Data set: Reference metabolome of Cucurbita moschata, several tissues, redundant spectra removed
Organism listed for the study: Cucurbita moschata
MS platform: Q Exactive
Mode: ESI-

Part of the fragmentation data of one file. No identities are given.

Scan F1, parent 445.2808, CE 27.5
Peak,m/z,norm. int.
1,59.0126,1000
2,78.9578,81
3,96.9590,53
4,152.9951,84
5,196.0363,24
6,249.1860,99
7,311.2229,163

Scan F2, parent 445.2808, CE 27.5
Peak,m/z,norm. int.
1,59.0126,1000
2,78.9578,215
3,96.9591,52
4,96.9684,28
5,152.9949,303
6,277.2162,28
7,311.2219,88

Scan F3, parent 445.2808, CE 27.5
Peak,m/z,norm. int.
1,59.0125,942
2,78.9578,709
3,96.9588,143
4,96.9683,67
5,121.0283,45
6,152.9950,1000
7,153.9982,24
8,171.0058,45
9,311.2226,128

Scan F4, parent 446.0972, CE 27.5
Peak,m/z,norm. int.
1,59.0125,317
2,68.0240,102
3,71.0124,29
4,89.0231,29
5,101.0232,20
6,111.0076,20
7,141.9817,379
8,142.9899,36
9,147.0655,43
10,154.9896,33
11,188.0454,25
12,209.1172,46
13,210.1209,29
14,224.0226,1000
15,225.0261,48

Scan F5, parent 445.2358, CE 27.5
Peak,m/z,norm. int.
1,78.9578,61
2,110.9842,58
3,167.0108,31
4,185.0215,38
5,277.2171,1000
6,278.2206,87
7,445.2356,58

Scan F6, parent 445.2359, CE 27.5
Peak,m/z,norm. int.
1,78.9577,104
2,110.9842,75
3,167.0106,68
4,185.0215,39
5,277.2172,1000
6,278.2207,109
7,445.2358,92

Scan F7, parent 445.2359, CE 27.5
Peak,m/z,norm. int.
1,78.9577,101
2,110.9841,77
3,167.0105,55
4,185.0212,49
5,277.2171,1000
6,278.2206,112
7,445.2358,92

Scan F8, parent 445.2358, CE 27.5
Peak,m/z,norm. int.
1,78.9578,85
2,110.9842,74
3,167.0105,53
4,185.0211,41
5,277.2171,1000
6,278.2206,93
7,445.2361,81

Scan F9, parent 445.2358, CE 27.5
Peak,m/z,norm. int.
1,78.9577,167
2,110.9841,99
3,167.0106,139
4,185.0211,41
5,277.2171,1000
6,278.2204,107
7,445.2357,161

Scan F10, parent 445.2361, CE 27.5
Peak,m/z,norm. int.
1,70.0947,20
2,78.9578,225
3,110.9841,155
4,167.0106,144
5,185.0210,38
6,277.2172,1000
7,278.2210,68
8,445.2360,152

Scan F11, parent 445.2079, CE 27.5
Peak,m/z,norm. int.
1,59.0125,697
2,71.0126,1000
3,73.0283,235
4,83.0126,115
5,85.0283,394
6,89.0232,529
7,99.0075,86
8,101.0233,658
9,111.0077,82
10,113.0233,300
11,125.0235,84
12,131.0341,272
13,149.0448,326
14,161.0448,261
15,191.0558,80
16,233.0668,81
17,313.1658,439
18,445.2112,762

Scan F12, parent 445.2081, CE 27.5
Peak,m/z,norm. int.
1,59.0125,1000
2,71.0125,72
3,85.0283,22
4,89.0232,123
5,101.0232,39
6,113.0234,55
7,119.0340,47
8,179.0550,21
9,209.1173,26
10,269.0456,107

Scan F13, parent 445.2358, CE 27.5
Peak,m/z,norm. int.
1,78.9577,55
2,110.9842,45
3,167.0106,20
4,185.0213,45
5,277.2171,1000
6,278.2208,105
7,445.2354,44

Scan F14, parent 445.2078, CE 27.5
Peak,m/z,norm. int.
1,59.0125,1000
2,71.0125,168
3,83.0490,23
4,85.0281,23
5,89.0232,307
6,101.0233,81
7,113.0233,69
8,119.0338,110
9,143.0340,34
10,161.0446,45
11,179.0553,186

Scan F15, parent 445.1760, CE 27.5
Peak,m/z,norm. int.
1,59.0125,42
2,66.0084,74
3,68.0241,317
4,126.9945,92
5,152.0821,82
6,180.1388,29
7,208.1335,81
8,236.1400,1000
9,237.1434,62
10,317.1729,52
11,445.1758,448

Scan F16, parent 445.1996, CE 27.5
Peak,m/z,norm. int.
1,59.0126,1000
2,78.9578,120
3,96.9590,52
4,121.0288,37
5,149.0003,59
6,152.9947,70
7,205.1588,40
8,277.2171,77
9,355.1683,190
10,385.1787,114
11,445.1979,31

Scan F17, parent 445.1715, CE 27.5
Peak,m/z,norm. int.
1,59.0125,998
2,70.0263,32
3,71.0125,76
4,73.0282,23
5,85.0283,34
6,89.0229,29
7,101.0233,53
8,113.0234,30
9,117.0546,1000
10,118.0581,25
11,133.0497,57
12,161.0445,61
13,163.1120,56
14,205.1228,147
15,209.1177,408
16,210.1215,23
17,253.0918,40
18,279.1079,29

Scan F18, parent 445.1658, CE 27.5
Peak,m/z,norm. int.
1,59.0126,41
2,78.9579,55
3,93.0334,57
4,96.9591,36
5,121.0285,771
6,131.0492,38
7,147.0441,41
8,233.0606,64
9,251.0711,186
10,339.1242,64
11,349.1239,50
12,355.1347,46
13,367.1336,207
14,409.1438,42
15,415.1557,198
16,427.1549,1000
17,428.1597,101
18,445.1657,245

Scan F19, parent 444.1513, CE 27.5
Peak,m/z,norm. int.
1,59.0125,56
2,72.9918,97
3,75.0075,118
4,111.0077,26
5,115.0865,20
6,123.0434,22
7,130.0872,23
8,132.0660,36
9,133.0496,1000
10,149.0237,68
11,167.0347,20
12,206.0449,33
13,267.0989,59
14,383.1935,35

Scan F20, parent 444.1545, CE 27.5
Peak,m/z,norm. int.
1,59.0125,54
2,72.9918,139
3,75.0075,178
4,95.8770,60
5,99.0076,67
6,133.0147,126
7,133.0497,1000
8,148.0424,409
9,150.0411,257
10,191.1544,56
11,378.1222,59
12,441.3230,66

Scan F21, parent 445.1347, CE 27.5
Peak,m/z,norm. int.
1,59.0125,684
2,71.0125,480
3,71.0489,68
4,85.0282,89
5,89.0231,537
6,91.0177,82
7,95.0126,61
8,101.0231,309
9,113.0232,215
10,119.0339,266
11,123.0441,278
12,167.0340,551
13,206.0577,324
14,221.0813,1000
15,222.0853,61
16,277.0926,136
17,295.1032,706
18,445.1311,112

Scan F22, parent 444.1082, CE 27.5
Peak,m/z,norm. int.
1,59.0126,727
2,69.9246,524
3,71.0126,459
4,74.0234,308
5,86.0235,308
6,89.0234,265
7,101.0233,368
8,128.0343,1000
9,137.0058,385
10,137.0234,215
11,143.0452,706
12,145.0609,380
13,153.0005,245
14,171.0767,295
15,254.0787,232
16,272.0886,585
17,304.0607,912
18,306.0760,452

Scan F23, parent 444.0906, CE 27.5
Peak,m/z,norm. int.
1,58.0284,72
2,59.0125,38
3,74.0235,155
4,86.0235,67
5,87.0553,36
6,97.0398,41
7,99.0552,154
8,128.0343,504
9,138.0551,36
10,143.0452,582
11,146.0451,49
12,179.0453,91
13,210.0882,85
14,254.0782,150
15,272.0889,1000
16,273.0921,39
17,304.0606,235
18,338.0486,333

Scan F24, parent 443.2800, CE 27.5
Peak,m/z,norm. int.
1,151.0390,105
2,180.0419,106
3,221.0815,58
4,235.0971,707
5,236.1035,239
6,249.1133,45
7,266.2736,38
8,289.2474,38
9,340.8707,40
10,443.2801,1000

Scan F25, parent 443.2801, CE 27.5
Peak,m/z,norm. int.
1,70.0929,26
2,123.0438,23
3,125.0597,49
4,151.0391,94
5,179.0340,32
6,180.0420,86
7,217.0855,34
8,221.0813,64
9,222.0885,18
10,235.0970,834
11,236.1039,252
12,247.0972,35
13,249.1131,58
14,443.2797,1000

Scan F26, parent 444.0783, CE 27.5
Peak,m/z,norm. int.
1,59.0125,1000
2,71.0126,208
3,72.9917,140
4,85.0281,227
5,89.0231,294
6,101.0231,151
7,111.0077,885
8,113.0233,142
9,119.0338,98
10,138.0548,141
11,154.9975,114
12,157.9768,379
13,173.0080,323
14,179.0550,150
15,191.0196,179
16,209.1180,321
17,240.0177,189
18,270.0614,119

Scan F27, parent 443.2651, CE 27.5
Peak,m/z,norm. int.
1,59.0125,1000
2,70.0189,49
3,78.9577,30
4,152.9948,38
5,238.0632,55
6,239.0702,29
7,291.1967,42
8,309.2071,100

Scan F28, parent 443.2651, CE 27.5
Peak,m/z,norm. int.
1,59.0125,1000
2,78.9578,37
3,91.0391,23
4,145.0284,23
5,152.9951,60
6,197.1171,24
7,291.1954,34
8,309.2061,100
9,325.0894,27
10,383.1314,24

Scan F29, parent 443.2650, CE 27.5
Peak,m/z,norm. int.
1,59.0125,1000
2,91.0387,32
3,197.1179,23
4,239.1071,55
5,291.1961,40
6,309.2074,108

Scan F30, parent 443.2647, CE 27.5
Peak,m/z,norm. int.
1,59.0125,1000
2,197.1172,25
3,291.1969,34
4,309.2065,65
